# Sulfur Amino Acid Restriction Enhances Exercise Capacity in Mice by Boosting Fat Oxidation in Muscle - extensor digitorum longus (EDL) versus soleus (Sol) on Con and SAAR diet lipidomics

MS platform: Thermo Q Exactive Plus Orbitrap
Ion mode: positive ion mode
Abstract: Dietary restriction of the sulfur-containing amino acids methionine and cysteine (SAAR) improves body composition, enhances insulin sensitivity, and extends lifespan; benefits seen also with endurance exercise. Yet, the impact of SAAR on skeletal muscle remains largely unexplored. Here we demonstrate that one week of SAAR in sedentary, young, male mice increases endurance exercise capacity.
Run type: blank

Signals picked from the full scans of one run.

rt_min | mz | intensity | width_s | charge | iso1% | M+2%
8.75 | 645.465 | 3.4e5 | 10 | 2 | 69 | -
8.77 | 341.266 | 3.6e5 | 9 | 1 | 18 | -
8.77 | 672.525 | 3.4e5 | 15 | 1 | 36 | -
8.80 | 319.284 | 7.7e5 | 9 | 1 | 20 | -
8.80 | 623.452 | 3.6e5 | 10 | 2 | 61 | -
8.80 | 538.316 | 3.1e5 | 12 | 1 | 34 | -
8.82 | 333.299 | 1.3e6 | 22 | 1 | 20 | 8
8.82 | 293.208 | 2.5e5 | 12 | 1 | 16 | -
8.82 | 378.357 | 2.5e5 | 19 | 1 | 21 | -
8.85 | 352.320 | 1.3e6 | 12 | 1 | 24 | 2
8.85 | 355.281 | 6.8e5 | 22 | 1 | 18 | -
8.85 | 350.326 | 4.8e5 | 22 | 1 | 19 | -
8.85 | 374.302 | 3.4e5 | 10 | 1 | 22 | -
8.85 | 601.439 | 3.1e5 | 10 | 2 | 64 | -
8.87 | 438.378 | 1.5e6 | 13 | 1 | 24 | 3
8.90 | 385.378 | 8.7e5 | 10 | 1 | 40 | 6
8.90 | 628.499 | 4.3e5 | 16 | - | - | -
8.90 | 579.426 | 2.7e5 | 10 | 2 | 74 | -
8.90 | 323.175 | 2.7e5 | 10 | 1 | 25 | -
8.97 | 584.473 | 6.2e5 | 15 | 1 | 33 | 6
8.97 | 557.413 | 2.4e5 | 10 | 2 | 56 | -
9.02 | 394.352 | 7.8e5 | 12 | 1 | 21 | -
9.02 | 311.255 | 3.9e5 | 15 | 1 | 18 | -
9.05 | 321.240 | 2.7e5 | 64 | 1 | 20 | -
9.07 | 540.447 | 7.9e5 | 15 | 1 | 30 | 5
9.19 | 496.420 | 9.2e5 | 13 | 1 | 28 | 4
9.22 | 427.389 | 3.9e5 | 10 | 1 | 27 | -
9.22 | 791.559 | 2.9e5 | 9 | 2 | 88 | -
9.24 | 280.263 | 3.0e5 | 12 | 1 | 20 | -
9.24 | 920.687 | 2.6e5 | 12 | 1 | 49 | 16
9.27 | 315.174 | 8.0e5 | 10 | 1 | 25 | -
9.27 | 769.546 | 3.6e5 | 10 | 2 | 76 | -
9.27 | 337.156 | 3.2e5 | 10 | 1 | 29 | -
9.29 | 353.341 | 9.0e5 | 10 | 1 | 23 | -
9.29 | 697.645 | 8.0e5 | 10 | 1 | 40 | 11
9.32 | 747.533 | 3.6e5 | 10 | 2 | 102 | -
9.32 | 876.661 | 3.4e5 | 9 | 1 | 50 | 18
9.34 | 269.099 | 1.7e6 | 12 | 1 | 18 | 5
9.34 | 452.394 | 9.1e5 | 13 | 1 | 26 | -
9.37 | 717.613 | 3.7e6 | 12 | 1 | 49 | 12
9.37 | 739.595 | 1.4e6 | 12 | 1 | 49 | 11
9.37 | 725.520 | 4.8e5 | 12 | 2 | 77 | -
9.37 | 762.671 | 3.1e5 | 12 | 1 | 47 | 13
9.37 | 804.718 | 3.0e5 | 12 | 1 | 55 | -
9.42 | 832.634 | 4.0e5 | 10 | 1 | 49 | 14
9.44 | 703.507 | 5.3e5 | 10 | 2 | 71 | -
9.49 | 681.494 | 6.2e5 | 10 | 2 | 67 | -
9.49 | 788.608 | 5.2e5 | 10 | 1 | 40 | 10
9.54 | 256.263 | 1.2e6 | 10 | 1 | 17 | -
9.54 | 408.367 | 5.7e5 | 13 | 1 | 21 | -
9.54 | 391.341 | 3.0e5 | 13 | 1 | 22 | -
9.56 | 354.336 | 7.7e5 | 12 | 1 | 22 | -
9.56 | 336.325 | 7.3e5 | 10 | 1 | 23 | -
9.56 | 659.481 | 5.6e5 | 10 | 2 | 80 | -
9.56 | 376.318 | 4.8e5 | 9 | 1 | 22 | -
9.59 | 446.347 | 4.1e5 | 15 | 1 | 23 | -
9.61 | 451.302 | 8.0e5 | 16 | 1 | 26 | 4
9.61 | 637.468 | 5.7e5 | 12 | 2 | 79 | -
9.61 | 744.582 | 5.0e5 | 10 | 1 | 42 | 12
9.64 | 372.346 | 1.3e6 | 10 | 1 | 21 | -
9.64 | 555.889 | 8.6e5 | 121 | 1 | 17 | -
9.64 | 394.328 | 2.6e5 | 10 | 1 | 22 | -
9.66 | 429.320 | 7.4e5 | 15 | 1 | 23 | -
9.69 | 615.454 | 5.9e5 | 10 | 2 | 68 | -
9.71 | 700.556 | 5.3e5 | 10 | 1 | 37 | 9
9.73 | 687.603 | 3.0e5 | 12 | 1 | 43 | 10
9.73 | 347.315 | 2.5e5 | 10 | 1 | 20 | -
9.76 | 593.442 | 5.4e5 | 10 | 2 | 90 | -
9.78 | 353.265 | 7.8e5 | 9 | 1 | 19 | -
9.78 | 313.273 | 6.3e5 | 12 | 1 | 19 | -
9.78 | 628.194 | 2.8e5 | 9 | 1 | 53 | 27
9.78 | 679.634 | 2.7e5 | 13 | 1 | 45 | -
9.83 | 282.278 | 2.2e6 | 12 | 1 | 19 | -
9.83 | 656.530 | 5.0e5 | 10 | 1 | 40 | 9
9.83 | 571.428 | 4.9e5 | 10 | 2 | 57 | -
9.83 | 304.260 | 4.2e5 | 10 | 1 | 20 | -
9.88 | 699.603 | 1.3e6 | 13 | 1 | 46 | -
9.88 | 368.424 | 6.9e5 | 13 | 1 | 24 | -
9.88 | 786.707 | 2.7e5 | 14 | 1 | 57 | -
9.90 | 398.362 | 7.7e5 | 10 | 1 | 24 | -
9.90 | 549.415 | 4.3e5 | 11 | 2 | 65 | -
9.90 | 721.584 | 2.7e5 | 13 | 1 | 46 | -
9.95 | 612.503 | 5.2e5 | 10 | 1 | 34 | -
9.98 | 527.402 | 5.1e5 | 7 | 2 | 46 | -
10.00 | 768.753 | 8.2e6 | 8 | 1 | 54 | 14
10.00 | 739.702 | 4.3e6 | 7 | 1 | 40 | 12
10.00 | 754.738 | 2.9e6 | 7 | 1 | 54 | 12
10.00 | 782.769 | 2.9e6 | 7 | 1 | 50 | 13
10.00 | 780.753 | 2.5e6 | 8 | 1 | 54 | -
10.00 | 777.717 | 1.3e6 | 8 | 1 | 39 | 13
10.00 | 726.706 | 8.7e5 | 8 | 1 | 53 | 15
10.00 | 763.702 | 5.9e5 | 8 | 1 | 60 | -
10.00 | 798.764 | 5.7e5 | 7 | 1 | 43 | -
10.00 | 826.759 | 4.1e5 | 7 | 1 | 51 | -
10.00 | 840.774 | 3.9e5 | 8 | 1 | 60 | -
10.02 | 681.649 | 7.0e7 | 10 | 1 | 49 | 12
10.02 | 704.629 | 4.3e6 | 17 | 1 | 21 | 4
10.02 | 663.638 | 4.5e5 | 10 | 1 | 55 | -
10.02 | 647.568 | 4.2e5 | 14 | 1 | 37 | -
10.02 | 645.627 | 3.0e5 | 8 | 1 | 46 | -
10.02 | 770.734 | 2.7e5 | 7 | 1 | 63 | -
10.05 | 625.586 | 7.6e5 | 13 | 1 | 37 | 11
10.07 | 702.208 | 3.8e5 | 11 | - | - | -
10.09 | 568.477 | 5.0e5 | 10 | 1 | 32 | -
10.12 | 701.618 | 2.1e8 | 13 | 1 | 48 | 13
10.12 | 800.722 | 1.3e7 | 15 | 1 | 55 | -
10.12 | 774.706 | 7.4e6 | 17 | 1 | 53 | 14
10.12 | 683.607 | 2.7e6 | 13 | 1 | 43 | 8
10.12 | 665.595 | 2.5e6 | 13 | 1 | 44 | 10
10.12 | 818.732 | 2.0e6 | 17 | 1 | 62 | 17
10.12 | 797.686 | 1.6e6 | 17 | 1 | 52 | -
10.12 | 384.325 | 1.6e6 | 13 | 1 | 29 | 4
10.12 | 811.701 | 4.5e5 | 15 | 1 | 56 | -
10.12 | 701.028 | 4.1e5 | 10 | 1 | 46 | 10
10.12 | 816.716 | 4.1e5 | 18 | 1 | 47 | -
10.12 | 992.743 | 3.3e5 | 11 | 1 | 76 | -
10.14 | 723.599 | 3.6e7 | 14 | 1 | 47 | 12
10.14 | 788.722 | 1.9e7 | 18 | 1 | 56 | 15
10.14 | 746.675 | 1.3e7 | 15 | 1 | 50 | 13
10.14 | 759.670 | 9.2e6 | 20 | 1 | 52 | 12
10.14 | 783.670 | 2.4e6 | 15 | 1 | 51 | 17
10.14 | 790.701 | 1.2e6 | 15 | 1 | 52 | 17
10.14 | 739.573 | 1.2e6 | 14 | 1 | 42 | 11
10.14 | 846.727 | 1.1e6 | 20 | 1 | 48 | 15
10.14 | 760.690 | 1.1e6 | 17 | 1 | 53 | 11
10.14 | 718.643 | 1.1e6 | 13 | 1 | 51 | 15
10.14 | 860.743 | 8.4e5 | 20 | 1 | 58 | 15
10.14 | 732.659 | 7.3e5 | 18 | 1 | 50 | 18
10.14 | 832.712 | 5.2e5 | 22 | 1 | 62 | -
10.14 | 705.629 | 4.8e5 | 10 | - | - | -
10.14 | 702.219 | 3.6e5 | 14 | 1 | 49 | -
10.14 | 834.728 | 3.0e5 | 17 | 1 | 78 | 24
10.16 | 415.041 | 7.4e5 | 10 | - | - | -
10.16 | 948.717 | 6.8e5 | 10 | 1 | 63 | 22
10.16 | 416.049 | 5.3e5 | 10 | 1 | 16 | 52
10.16 | 417.039 | 3.3e5 | 10 | - | - | -
10.21 | 874.758 | 2.8e5 | 21 | 1 | 65 | -
10.23 | 265.252 | 2.4e6 | 11 | 1 | 21 | -
10.23 | 365.301 | 2.1e6 | 11 | 1 | 23 | -
10.23 | 283.262 | 1.8e6 | 11 | 1 | 19 | -
10.23 | 325.309 | 1.3e6 | 11 | 1 | 26 | -
10.23 | 408.307 | 9.3e5 | 10 | 1 | 24 | -
10.23 | 485.430 | 5.0e5 | 10 | 1 | 31 | -
10.23 | 524.451 | 4.0e5 | 11 | 1 | 26 | -
10.23 | 880.190 | 3.9e5 | 10 | 1 | 42 | 14
10.23 | 473.430 | 3.4e5 | 10 | 1 | 31 | -
10.26 | 904.691 | 8.5e5 | 10 | 1 | 48 | 13
10.26 | 431.383 | 4.1e5 | 11 | 1 | 28 | -
10.30 | 395.387 | 6.4e5 | 10 | 1 | 29 | -
10.30 | 459.265 | 3.1e5 | 10 | 1 | 32 | -
10.30 | 679.634 | 3.0e5 | 13 | 1 | 55 | -
10.37 | 860.665 | 9.8e5 | 10 | 1 | 47 | 15
10.37 | 365.221 | 6.7e5 | 10 | 1 | 25 | -
10.37 | 364.213 | 5.1e5 | 10 | - | - | -
10.37 | 786.707 | 3.6e5 | 13 | - | - | -
10.40 | 699.603 | 1.4e6 | 13 | 1 | 49 | -
10.42 | 411.309 | 4.4e5 | 14 | 1 | 25 | -
10.42 | 480.425 | 2.9e5 | 11 | 1 | 28 | -
10.45 | 428.336 | 9.0e5 | 13 | 1 | 24 | -
10.45 | 433.291 | 5.3e5 | 13 | 1 | 25 | -
10.47 | 816.639 | 1.2e6 | 10 | 1 | 47 | 12
10.49 | 715.633 | 4.0e5 | 11 | 1 | 56 | -
10.54 | 702.212 | 3.0e5 | 11 | 1 | 49 | 42
10.57 | 408.307 | 8.9e5 | 9 | 1 | 19 | -
10.57 | 431.383 | 8.1e5 | 10 | 1 | 26 | -
10.57 | 485.430 | 8.1e5 | 10 | 1 | 31 | -
10.57 | 473.430 | 4.8e5 | 10 | 1 | 26 | -
10.57 | 444.379 | 2.7e5 | 10 | - | - | -
10.59 | 772.613 | 1.3e6 | 10 | 1 | 45 | 12
10.59 | 284.294 | 1.1e6 | 11 | 1 | 19 | -
10.59 | 709.680 | 9.2e5 | 11 | 1 | 49 | 11
10.66 | 729.649 | 4.7e6 | 10 | 1 | 52 | 12
10.66 | 816.753 | 9.5e5 | 10 | 1 | 54 | 15
10.66 | 751.631 | 8.0e5 | 10 | 1 | 50 | 12
10.66 | 787.701 | 4.9e5 | 10 | - | - | -
10.66 | 400.377 | 3.4e5 | 10 | 1 | 23 | -
10.69 | 828.754 | 3.7e5 | 10 | 1 | 51 | -
10.69 | 830.770 | 3.1e5 | 11 | 1 | 57 | 19
10.71 | 728.587 | 1.2e6 | 11 | 1 | 44 | 11
10.83 | 310.310 | 5.2e6 | 10 | 1 | 21 | 2
10.83 | 341.304 | 8.3e5 | 10 | 1 | 21 | -
10.83 | 359.314 | 7.4e5 | 9 | 1 | 20 | -
10.85 | 684.561 | 1.3e6 | 10 | 1 | 39 | 9
10.85 | 381.296 | 1.2e6 | 10 | 1 | 21 | -
10.85 | 332.291 | 1.0e6 | 11 | 1 | 21 | -
10.88 | 365.104 | 3.8e5 | 409 | - | - | -
10.99 | 640.535 | 1.2e6 | 10 | 1 | 39 | 8
11.14 | 596.509 | 1.1e6 | 11 | 1 | 31 | 7
11.16 | 383.315 | 3.5e5 | 10 | 1 | 24 | -
11.19 | 358.307 | 4.3e5 | 11 | 1 | 27 | -
11.21 | 336.325 | 1.8e6 | 11 | 1 | 21 | -
11.21 | 319.299 | 2.9e5 | 10 | 1 | 29 | -
11.33 | 552.483 | 9.4e5 | 10 | 1 | 32 | 6
11.33 | 776.231 | 2.7e5 | 9 | 1 | 60 | 40
11.38 | 437.434 | 4.9e5 | 10 | 1 | 29 | -
11.47 | 449.336 | 5.9e5 | 13 | 1 | 28 | -
11.50 | 391.283 | 7.4e7 | 10 | 1 | 26 | 4
11.50 | 413.265 | 1.3e7 | 11 | 1 | 25 | 3
11.50 | 478.388 | 9.4e6 | 11 | 1 | 34 | 5
11.50 | 490.388 | 5.8e6 | 13 | 1 | 32 | 5
